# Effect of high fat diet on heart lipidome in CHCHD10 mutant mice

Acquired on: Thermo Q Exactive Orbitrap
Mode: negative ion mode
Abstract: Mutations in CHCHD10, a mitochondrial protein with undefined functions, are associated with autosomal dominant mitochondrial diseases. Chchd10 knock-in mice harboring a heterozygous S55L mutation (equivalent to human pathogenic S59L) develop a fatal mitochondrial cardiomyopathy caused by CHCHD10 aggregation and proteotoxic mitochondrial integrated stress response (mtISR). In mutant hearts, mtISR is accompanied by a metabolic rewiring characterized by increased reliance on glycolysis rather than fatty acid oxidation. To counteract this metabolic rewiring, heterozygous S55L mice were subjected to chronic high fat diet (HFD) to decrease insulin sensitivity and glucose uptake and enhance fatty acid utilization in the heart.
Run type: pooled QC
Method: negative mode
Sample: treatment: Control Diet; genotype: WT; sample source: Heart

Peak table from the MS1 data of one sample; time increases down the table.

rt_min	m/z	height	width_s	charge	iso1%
1.85	533.1055	5.3e5	6	1	12
1.85	231.9315	5.0e5	5	-	-
1.85	560.0805	4.9e5	7	1	14
1.85	445.9808	4.9e5	5	-	-
1.85	333.0592	4.1e5	5	-	-
1.85	314.0187	4.0e5	4	-	-
1.85	445.0530	3.1e5	7	-	-
1.85	686.1422	3.1e5	7	-	-
1.85	665.2145	2.8e5	5	-	-
1.85	728.1523	2.8e5	7	1	31
1.85	239.0343	2.8e5	5	-	-
1.85	711.2203	2.7e5	5	-	-
1.85	716.0838	2.2e5	5	-	-
1.85	540.0534	2.2e5	7	-	-
1.85	369.0428	1.7e5	4	-	-
1.85	305.0284	1.6e5	5	-	-
1.85	366.0260	1.5e5	5	-	-
1.85	1466.9697	1.4e5	7	1	16
1.85	571.1302	1.4e5	6	-	-
1.85	339.2002	1.3e5	24	-	-
1.85	683.0784	1.3e5	5	-	-
1.85	231.0876	1.3e5	54	-	-
1.85	772.1777	1.2e5	5	1	15
1.85	293.1763	1.1e5	109	-	-
1.85	233.1549	9.5e4	113	-	-
1.85	250.0024	9.0e4	4	-	-
1.87	362.0507	8.0e5	7	1	17
1.87	323.0285	6.4e5	6	-	-
1.87	300.0392	5.9e5	6	-	-
1.87	229.0117	5.4e5	17	-	-
1.87	324.0934	4.0e5	11	-	-
1.87	302.0548	3.7e5	6	-	-
1.87	308.0987	3.1e5	6	-	-
1.87	236.0233	2.8e5	6	-	-
1.87	243.0273	2.0e5	14	-	-
1.87	289.0330	1.7e5	18	-	-
1.87	300.0489	1.6e5	6	-	-
1.87	322.0445	1.3e5	15	-	-
1.87	253.0500	1.0e5	5	-	-
1.87	701.1914	8.3e4	5	-	-
1.90	258.0618	9.3e5	8	-	-
1.90	242.0800	5.7e5	6	-	-
1.90	298.0696	4.0e5	17	-	-
1.90	302.1010	3.9e5	11	-	-
1.90	468.9570	3.3e5	6	-	-
1.90	341.1088	2.1e5	11	-	-
1.90	307.0802	1.9e5	11	-	-
1.90	437.0090	1.8e5	8	-	-
1.90	382.0745	1.6e5	11	-	-
1.90	327.0098	1.5e5	7	-	-
1.90	466.0159	1.3e5	11	-	-
1.90	357.9978	1.3e5	8	-	-
1.90	1266.9866	1.0e5	114	-	-
1.93	404.0144	7.6e5	6	-	-
1.93	313.1132	5.5e5	5	-	-
1.93	344.0322	4.4e5	8	-	-
1.93	251.9891	3.5e5	6	-	-
1.93	328.0584	3.4e5	8	-	-
1.93	217.0352	3.2e5	6	-	-
1.93	387.1147	2.8e5	6	-	-
1.93	241.9603	2.6e5	8	-	-
1.93	373.9719	1.8e5	9	-	-
1.93	531.0645	1.2e5	9	-	-
1.95	399.0993	7.4e5	11	1	18
1.95	229.0231	5.9e5	9	-	-
1.95	581.8396	5.4e5	6	-	-
1.95	298.1135	4.7e5	8	-	-
1.95	359.9176	4.7e5	6	-	-
1.95	286.0602	4.5e5	12	-	-
1.95	315.0245	4.5e5	6	-	-
1.95	512.8592	3.8e5	6	-	-
1.95	506.9141	3.8e5	6	-	-
1.95	422.9531	3.7e5	5	-	-
1.95	325.1251	3.6e5	8	-	-
1.95	218.9942	3.6e5	9	-	-
1.95	444.8717	3.4e5	5	-	-
1.95	379.0825	3.2e5	9	-	-
1.95	267.9631	3.0e5	8	-	-
1.95	375.8913	3.0e5	5	-	-
1.95	203.9945	2.9e5	8	-	-
1.95	343.9436	2.9e5	6	-	-
1.95	420.9046	2.9e5	8	-	-
1.95	547.9664	2.8e5	8	-	-
1.95	628.1762	2.5e5	8	-	-
1.95	531.9922	2.5e5	8	-	-
1.95	475.9570	2.3e5	6	-	-
1.95	332.9557	2.3e5	9	-	-
1.95	412.9239	2.1e5	6	-	-
1.95	258.0748	2.1e5	9	-	-
1.95	460.9550	2.0e5	6	-	-
1.95	577.0143	2.0e5	11	-	-
1.95	316.9820	1.9e5	11	-	-
1.95	376.0083	1.8e5	8	-	-
1.95	430.9334	1.8e5	6	-	-
1.95	214.0331	1.7e5	8	-	-
1.95	376.0198	1.6e5	6	-	-
1.95	219.9783	1.4e5	9	-	-
1.95	379.1012	1.4e5	6	-	-
1.95	353.0267	9.3e4	9	-	-
1.98	509.9039	9.2e5	8	-	-
1.98	699.9778	8.9e5	6	-	-
1.98	440.0282	8.8e5	8	-	-
1.98	491.9329	8.5e5	6	-	-
1.98	493.9685	8.0e5	6	-	-
1.98	451.9451	7.8e5	8	-	-
1.98	214.0235	7.7e5	9	-	-
1.98	493.0526	7.6e5	11	1	19
1.98	670.8781	7.6e5	6	-	-
1.98	569.9075	7.5e5	6	-	-
1.98	759.9157	7.4e5	6	-	-
1.98	354.9653	7.2e5	6	-	-
1.98	743.9418	7.0e5	5	-	-
1.98	494.0363	6.9e5	9	-	-
1.98	581.0177	6.6e5	6	-	-
1.98	259.9820	6.3e5	6	-	-
1.98	435.9705	6.1e5	6	-	-
1.98	406.9375	5.9e5	6	-	-
1.98	513.9615	5.8e5	6	-	-
1.98	585.8807	5.7e5	5	-	-
1.98	672.8755	5.7e5	5	-	-
1.98	325.0318	5.6e5	8	-	-
1.98	431.0907	5.4e5	9	-	-
1.98	583.8366	5.4e5	6	-	-
1.98	565.0441	5.2e5	9	-	-
1.98	531.9511	4.9e5	6	-	-
1.98	362.9077	4.9e5	6	-	-
1.98	493.9307	4.9e5	6	-	-
1.98	476.0061	4.9e5	6	-	-
1.98	217.0296	4.8e5	8	-	-
1.98	523.9907	4.8e5	6	-	-
1.98	438.9267	4.8e5	8	-	-
1.98	471.0030	4.8e5	6	-	-
1.98	654.9039	4.7e5	5	-	-
1.98	419.0209	4.5e5	6	-	-
1.98	428.8975	4.4e5	6	-	-
1.98	314.0873	4.4e5	9	-	-
1.98	421.9932	4.3e5	8	-	-
1.98	454.9008	4.3e5	6	-	-
1.98	634.0407	4.2e5	9	-	-
1.98	422.9113	4.1e5	8	-	-
1.98	347.1128	4.1e5	6	-	-
1.98	884.9297	4.0e5	5	-	-
1.98	922.8857	3.9e5	8	-	-
1.98	529.9347	3.9e5	5	-	-
1.98	477.9948	3.8e5	6	-	-
1.98	299.0875	3.8e5	8	-	-
1.98	285.1125	3.7e5	9	-	-
1.98	361.0203	3.7e5	8	-	-
1.98	501.9622	3.7e5	8	-	-
1.98	350.9912	3.5e5	6	-	-
1.98	346.9334	3.5e5	6	-	-
1.98	384.0370	3.4e5	11	-	-
1.98	338.9912	3.4e5	8	-	-
1.98	366.9649	3.3e5	8	-	-
1.98	376.9939	3.3e5	6	-	-
1.98	509.9424	3.2e5	6	-	-
1.98	279.0266	3.2e5	9	-	-
1.98	761.9120	3.1e5	5	-	-
1.98	444.9814	3.0e5	8	-	-
1.98	656.0228	3.0e5	6	-	-
1.98	333.9769	2.9e5	9	-	-
1.98	745.9364	2.8e5	8	-	-
1.98	671.9970	2.8e5	8	-	-
1.98	723.9570	2.7e5	5	-	-
1.98	283.1134	2.6e5	8	-	-
1.98	330.0702	2.6e5	12	-	-
1.98	522.8880	2.5e5	8	-	-
1.98	224.9588	2.5e5	6	-	-
1.98	414.9595	2.5e5	6	-	-
1.98	469.0464	2.4e5	8	-	-
1.98	868.9555	2.3e5	5	-	-
1.98	732.8763	2.3e5	8	-	-
1.98	657.0062	2.2e5	5	-	-
1.98	527.8757	2.1e5	5	-	-
1.98	281.0214	2.1e5	6	-	-
1.98	480.8694	1.2e5	8	-	-
1.98	291.9302	1.0e5	8	-	-
2.00	721.9592	7.7e5	6	-	-
2.00	259.9400	7.5e5	11	-	-
2.00	456.0018	7.2e5	8	-	-
2.00	577.0404	6.9e5	6	-	-
2.00	630.1206	6.8e5	6	-	-
2.00	662.0221	6.4e5	6	-	-
2.00	684.0039	6.4e5	6	-	-
2.00	411.9924	6.3e5	8	-	-
2.00	410.1270	6.0e5	8	-	-
2.00	668.0769	5.9e5	6	-	-
2.00	593.0144	5.7e5	5	-	-
2.00	341.0057	5.5e5	6	-	-
2.00	543.0154	5.4e5	6	-	-
2.00	737.9335	4.8e5	6	-	-
2.00	846.9742	4.8e5	6	-	-
2.00	252.0546	4.8e5	9	-	-
2.00	680.0725	4.7e5	5	-	-
2.00	295.0006	4.6e5	8	-	-
2.00	602.9990	4.6e5	6	-	-
2.00	831.0462	4.6e5	6	-	-
2.00	452.1376	4.3e5	6	-	-
2.00	412.1586	4.3e5	6	-	-
2.00	547.9258	4.2e5	6	-	-
